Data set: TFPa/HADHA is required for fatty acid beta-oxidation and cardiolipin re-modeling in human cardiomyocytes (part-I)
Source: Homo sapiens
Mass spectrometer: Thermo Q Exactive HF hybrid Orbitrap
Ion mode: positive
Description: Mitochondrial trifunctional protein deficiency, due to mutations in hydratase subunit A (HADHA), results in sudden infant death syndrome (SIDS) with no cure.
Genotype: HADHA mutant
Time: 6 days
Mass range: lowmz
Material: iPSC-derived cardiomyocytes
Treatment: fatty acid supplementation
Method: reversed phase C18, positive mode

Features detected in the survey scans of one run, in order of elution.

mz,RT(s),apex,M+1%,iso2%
226.9514,386,2.1e5,-,-
447.3469,387,2.4e5,-,-
437.3457,387,2.1e5,-,-
548.5038,387,1.7e5,-,-
317.1148,387,4.2e5,-,-
274.2742,387,1.7e5,-,-
537.3951,387,1.6e5,-,-
751.5623,387,1.5e5,-,-
748.5229,388,4.1e5,43,-
225.2093,388,2.6e5,-,-
353.2518,388,1.6e5,-,-
211.1935,388,2.7e5,-,-
216.9227,388,2.3e5,-,-
435.3219,388,2.3e5,-,-
413.2661,388,1.8e6,24,3
726.5412,388,9.2e5,46,15
491.4434,388,1.7e5,35,-
371.3155,388,1.6e5,-,-
705.5625,389,1.2e6,-,-
662.5718,389,5.3e5,48,-
667.5273,389,5.0e5,37,-
214.0740,389,3.8e5,-,-
338.2327,389,3.7e5,-,-
546.4882,389,1.6e5,-,-
213.2297,389,1.5e5,-,-
774.5382,389,7.8e5,45,-
994.7165,389,4.5e5,57,21
783.6088,389,3.4e5,-,-
750.5596,389,3.0e5,-,-
464.3734,389,2.3e5,24,-
832.4969,389,1.8e5,57,-
214.9548,389,1.5e5,-,-
568.5661,390,2.0e5,54,-
850.6725,390,1.8e5,-,-
130.1613,390,4.1e5,-,-
130.1647,390,2.1e5,-,-
214.1087,390,1.8e5,-,-
214.1016,391,8.8e5,-,-
214.0801,391,8.4e5,-,-
893.6238,391,2.0e5,65,81
866.6626,391,2.5e5,71,-
800.6526,391,1.2e6,48,18
813.7745,391,1.1e6,46,-
813.7545,391,9.6e5,-,-
824.6524,391,5.3e5,58,-
768.5903,391,4.7e5,44,-
203.9190,391,2.4e5,-,-
828.6932,391,1.7e5,-,-
813.5942,392,9.0e5,-,-
817.6959,392,7.0e5,-,-
821.5855,392,4.7e5,-,-
801.6113,392,2.1e5,-,-
813.8260,392,1.9e5,-,-
842.8062,392,1.5e5,-,-
786.0494,393,1.9e5,-,-
807.6097,393,1.6e5,-,-
210.3131,393,1.8e5,-,-
824.6137,393,1.7e5,-,-
203.4174,394,1.6e6,-,-
184.0734,394,1.3e6,-,-
203.4236,394,1.0e6,15,-
203.6681,394,8.8e5,-,-
706.5748,394,8.0e5,35,-
820.5825,394,7.5e5,-,-
836.1682,394,7.1e5,-,-
203.6742,394,5.7e5,-,-
124.9998,394,3.5e5,-,-
217.9689,394,2.2e5,-,-
196.9136,394,7.0e5,-,-
822.6586,394,5.9e5,-,-
780.5897,394,5.1e5,50,-
196.9194,394,4.5e5,-,-
806.6058,394,4.2e5,-,-
197.1645,394,3.6e5,-,-
851.6374,395,4.4e5,-,-
304.2065,395,2.6e5,-,-
823.1601,395,6.1e5,56,-
812.6141,395,3.0e5,-,-
903.6525,395,2.9e5,-,-
825.6202,395,2.9e5,-,-
213.2319,395,1.6e5,-,-
774.5381,395,1.6e5,-,-
893.6239,396,3.1e5,65,50
810.1520,396,2.0e5,-,-
1147.3251,396,1.6e5,-,-
877.6389,396,2.1e5,-,-
838.6292,397,8.7e5,56,-
636.5560,397,8.2e5,43,-
839.7002,397,3.4e5,53,-
867.6095,397,2.5e5,55,48
361.2734,397,1.7e5,-,-
754.5712,397,1.6e5,-,-
666.6870,397,7.5e5,-,-
641.5114,397,7.4e5,55,-
757.5933,397,7.2e5,-,-
644.5612,397,5.5e5,39,-
826.6648,397,4.5e5,43,-
435.3216,397,3.1e5,29,-
779.5749,397,2.9e5,-,-
130.1643,397,2.4e5,-,-
624.6407,397,1.7e5,40,-
864.6450,397,1.6e5,-,-
429.2402,398,1.5e5,-,-
214.1088,398,2.5e5,-,-
632.5975,399,1.7e6,44,-
756.5897,399,1.6e6,-,-
618.5818,399,1.5e6,47,8
419.3516,399,1.2e6,32,-
824.6525,399,1.1e6,53,-
531.4766,399,1.1e6,32,-
569.4329,399,9.9e5,46,6
575.5148,399,7.5e5,-,-
604.5664,399,7.2e5,42,-
778.5718,399,5.9e5,-,-
137.1232,399,5.1e5,-,-
649.5167,399,4.6e5,46,-
601.5640,399,4.6e5,45,-
590.5505,399,3.9e5,50,-
230.1402,399,3.7e5,-,-
137.1266,399,3.3e5,-,-
680.7025,399,3.2e5,51,-
492.4406,399,3.2e5,21,-
667.6900,399,3.2e5,-,-
121.0284,399,2.6e5,-,-
758.5976,399,2.0e5,-,-
137.3741,399,1.9e5,-,-
689.5909,399,1.6e5,70,-
163.1118,399,1.5e5,-,-
842.6634,399,1.0e6,57,19
166.0976,399,3.4e5,-,-
214.1053,399,3.0e5,-,-
693.5424,399,2.4e5,44,-
151.0274,399,2.1e5,-,-
800.5534,399,2.1e5,55,-
138.1277,399,1.5e5,-,-
214.1015,399,7.8e5,-,-
214.0739,399,4.5e5,-,-
688.5872,400,2.5e5,-,-
704.6163,401,1.9e5,-,-
846.6229,402,2.0e5,-,-
213.1910,402,1.7e5,-,-
656.6187,402,2.3e5,49,-
586.5406,403,1.6e6,41,13
607.4702,403,3.1e5,34,-
551.5030,403,2.7e5,-,-
464.3735,403,2.7e5,-,-
1160.0024,403,2.5e5,70,-
579.2927,403,2.1e5,-,-
625.5166,403,1.5e5,-,-
135.0838,403,5.3e5,-,-
670.6344,404,1.8e5,-,-
303.1469,404,2.0e5,-,-
652.6714,404,1.6e5,-,-
666.6874,405,1.6e6,50,12
601.5643,405,8.5e5,42,-
680.7030,405,6.1e5,42,12
651.5324,405,2.5e5,53,-
826.6683,405,5.9e5,51,-
624.6417,405,3.2e5,-,-
868.6787,405,2.4e5,-,-
1186.0180,405,2.0e5,98,-
826.5694,405,2.0e5,-,-
623.6194,405,1.6e5,-,-
214.1015,405,7.7e5,-,-
130.1639,405,2.1e5,-,-
279.1736,405,1.5e5,-,-
640.5851,406,8.8e5,-,-
633.4857,406,6.5e5,45,-
696.6504,406,6.2e5,55,15
682.6346,406,6.2e5,49,9
578.5222,406,3.4e5,41,-
750.5582,406,2.9e5,-,-
314.2771,406,2.3e5,-,-
725.4854,406,2.1e5,53,-
895.6631,406,1.9e5,-,-
759.2219,406,1.6e5,-,-
313.2735,407,6.2e5,-,-
339.2894,407,6.1e5,-,-
675.4704,407,3.4e5,60,-
670.5367,407,2.5e5,-,-
685.5002,407,2.5e5,27,-
595.5292,407,2.5e5,26,-
815.6999,407,8.4e5,56,-
690.6051,407,6.9e5,62,9
646.5481,407,1.8e5,-,-
142.9964,407,1.5e5,-,-
577.5187,408,9.2e5,-,-
214.1015,408,7.9e5,-,-
689.5866,408,4.3e5,-,-
641.5912,408,4.0e5,-,-
341.3052,408,3.9e5,18,-
214.0705,408,2.6e5,-,-
668.6181,408,2.5e5,-,-
837.6812,408,2.1e5,45,-
213.2311,408,2.0e5,-,-
419.3157,408,2.0e5,-,-
214.9530,408,1.9e5,-,-
214.0321,408,1.9e5,-,-
704.6189,408,1.6e5,27,-
149.0304,408,1.5e5,-,-
129.1023,408,6.7e5,-,-
693.5430,408,5.8e5,53,-
732.6503,408,5.7e5,45,-
683.5013,408,5.6e5,50,-
746.6660,408,5.3e5,59,-
796.5825,408,3.5e5,56,-
818.5635,408,2.1e5,54,-
774.6008,409,1.2e6,46,-
436.3418,409,7.7e5,-,-
810.6823,409,6.0e5,51,-
688.5873,409,5.2e5,-,-
552.5713,409,5.1e5,39,-
789.6838,409,3.8e5,70,-
718.6345,409,2.2e5,-,-
834.6708,409,2.2e5,-,-
198.1767,410,3.1e5,-,-
776.6069,410,1.6e5,-,-
832.6638,410,1.4e6,56,-
784.6649,410,4.6e5,52,26
722.6660,410,3.6e5,57,-
800.6159,410,2.5e5,50,-
709.6531,410,2.1e5,-,-
157.1165,410,1.7e5,-,-
616.5638,411,1.5e6,38,9
806.6479,411,1.1e6,56,14
576.5716,411,7.7e5,46,-
620.5976,411,6.7e5,36,-
666.6053,411,4.6e5,51,-
659.5015,411,3.8e5,38,-
603.5349,411,3.6e5,61,-
371.2405,411,3.3e5,-,-
681.6869,411,3.1e5,-,-
708.6506,411,2.6e5,-,-
695.7027,411,1.6e5,-,-
415.2117,411,1.5e5,-,-
805.5912,411,1.2e6,-,-
214.1456,411,1.8e5,-,-
130.1659,411,1.7e5,-,-
694.6345,411,1.6e5,-,-
214.1121,411,1.6e5,-,-
602.5873,411,1.5e5,-,-
886.5260,412,1.5e5,-,-
156.1132,413,1.4e6,-,-
663.4537,413,3.6e5,53,-
214.0672,413,1.9e5,-,-
578.5871,413,1.5e6,40,11
801.6861,413,1.3e6,56,20
826.5701,413,1.1e6,59,16
806.5951,413,4.0e5,-,-
493.4082,413,4.0e5,-,-
827.7009,413,3.6e5,75,-
665.6919,413,3.2e5,-,-
823.6668,413,2.9e5,50,-
600.5688,413,2.9e5,-,-
437.3456,413,2.6e5,-,-
800.6529,413,2.5e5,-,-
480.3960,413,1.8e5,-,-
520.5088,413,1.5e5,-,-
884.5287,413,2.5e5,42,-
764.5737,414,1.5e5,-,-
668.5954,415,1.7e6,50,12
628.6027,415,4.0e5,51,-
733.7180,415,2.0e5,56,-
537.3948,415,1.8e5,-,-
646.6135,415,1.6e6,54,14
135.0838,415,5.1e5,-,-
213.1910,415,2.0e5,-,-
227.2064,415,1.6e5,-,-
130.1529,416,1.7e5,-,-
214.0309,416,1.5e5,-,-
210.3135,416,1.5e5,-,-
279.1736,416,2.0e5,-,-
239.2247,417,1.9e5,-,-
642.5795,417,3.9e5,53,-
621.6006,417,2.1e5,-,-
785.6250,418,2.5e5,-,-
150.0267,418,1.8e6,-,-
196.1592,418,1.5e5,-,-
130.1532,419,1.7e5,-,-
256.8206,420,1.7e5,-,-
579.2929,420,4.6e5,31,-
691.4181,420,2.3e5,52,-
279.1736,420,2.1e5,-,-
214.9533,420,2.0e5,-,-
213.2312,420,2.0e5,-,-
531.4883,420,1.9e5,65,-
353.2518,420,1.9e5,-,-
214.0333,420,1.7e5,-,-
802.6675,420,1.5e5,74,-
214.1053,421,3.6e5,-,-
214.0704,421,2.6e5,-,-
130.1534,421,1.9e5,-,-
164.9300,421,1.5e5,-,-
214.1480,421,1.6e5,-,-
214.1018,422,7.9e5,-,-
190.0501,423,1.9e5,-,-
164.9206,423,1.8e5,-,-
631.5542,424,3.8e5,46,-
666.6873,424,1.2e6,40,-
652.6737,424,4.7e5,66,-
148.4004,424,4.1e5,-,-
310.3128,424,2.2e5,-,-
893.7316,424,1.9e5,-,-
146.0635,424,1.9e5,-,-
206.8939,424,1.8e5,-,-
170.1726,424,1.6e5,-,-
1005.8567,424,1.6e5,-,-
669.5432,425,1.2e6,45,-
637.6356,425,1.2e6,-,-
664.5876,425,9.4e5,-,-
1186.1879,425,7.3e5,74,33
148.3966,425,6.6e5,-,-
124.0870,425,3.9e5,-,-
651.6509,425,3.0e5,-,-
148.6475,425,2.9e5,-,-
148.6512,425,1.8e5,-,-
150.0267,425,1.9e6,-,-
666.5951,425,1.5e5,-,-
708.7341,426,1.8e5,-,-
304.2118,426,2.1e5,-,-
665.5907,427,4.9e5,-,-
758.6057,427,1.2e6,49,11
780.5879,427,5.0e5,60,-
666.6397,427,3.5e5,54,-
802.5696,427,3.5e5,45,-
732.5898,427,1.8e5,-,-
132.1383,428,6.9e5,-,-
688.6216,428,2.9e5,57,-
213.1910,428,1.7e5,-,-
695.5589,429,5.3e5,45,-
690.6031,429,4.3e5,51,-
214.1087,429,2.4e5,-,-
656.5951,430,1.7e5,-,-
279.1735,430,1.8e5,-,-
130.1613,431,4.5e5,-,-
429.2402,431,1.8e5,-,-
841.7163,431,8.0e5,55,-
325.2204,431,5.5e5,-,-
519.4745,431,3.7e5,25,-
437.3455,431,2.3e5,-,-
548.4588,431,2.0e5,27,-
139.1230,431,4.3e5,-,-
214.1017,432,7.7e5,-,-
214.1122,432,1.6e5,-,-
353.2517,432,2.1e5,-,-
214.9528,432,2.0e5,-,-
896.1420,432,1.8e5,34,-
863.6972,432,1.8e5,-,-
844.6784,433,2.8e5,53,-
866.6606,433,2.2e5,80,-
213.2312,433,2.0e5,-,-
838.1837,433,4.9e5,32,-
905.6689,433,3.0e5,43,-
203.9214,433,1.8e5,-,-
760.5841,433,1.7e5,-,-
895.6407,434,5.7e5,62,41
371.2404,434,2.7e5,-,-
867.6631,434,1.8e5,55,-
142.0040,435,2.2e5,-,-
691.6038,435,2.8e5,-,-
214.1087,435,2.3e5,-,-
214.0339,435,1.6e5,-,-
156.1132,436,1.3e6,-,-
419.3155,436,1.7e5,-,-
132.1383,436,6.7e5,-,-
695.5590,436,3.9e5,41,-
784.6212,436,3.1e5,54,-
692.6198,436,2.4e5,63,-
748.6812,436,2.4e5,46,-
651.5328,436,1.5e5,-,-
806.6029,436,1.5e5,-,-
196.1590,436,1.5e5,-,-
685.5168,437,4.5e5,45,-
734.6659,437,2.3e5,63,-
341.3053,437,2.3e5,-,-
130.1532,437,1.7e5,-,-
870.6943,437,1.7e5,84,-
727.5027,437,1.5e5,27,-
130.1648,437,2.2e5,-,-
371.3156,437,1.5e5,-,-
149.0303,438,1.6e5,-,-
750.5582,439,2.0e5,-,-
577.5169,439,3.1e5,38,-
196.1795,440,1.6e5,-,-
206.8939,441,1.9e5,-,-
603.5327,442,3.7e5,40,-
537.3948,442,2.1e5,-,-
342.1677,442,1.9e5,-,-
256.8208,442,1.6e5,-,-
684.6500,442,1.5e5,-,-
279.1736,442,2.1e5,-,-
810.6366,442,1.6e5,-,-
619.5274,442,1.4e6,39,10
614.5721,443,6.3e5,51,-
239.2247,443,1.9e5,-,-
130.1533,444,2.2e5,-,-
196.1591,444,1.6e5,-,-
214.9524,444,1.7e5,-,-
213.2315,444,1.7e5,-,-
607.6138,445,4.0e5,45,-
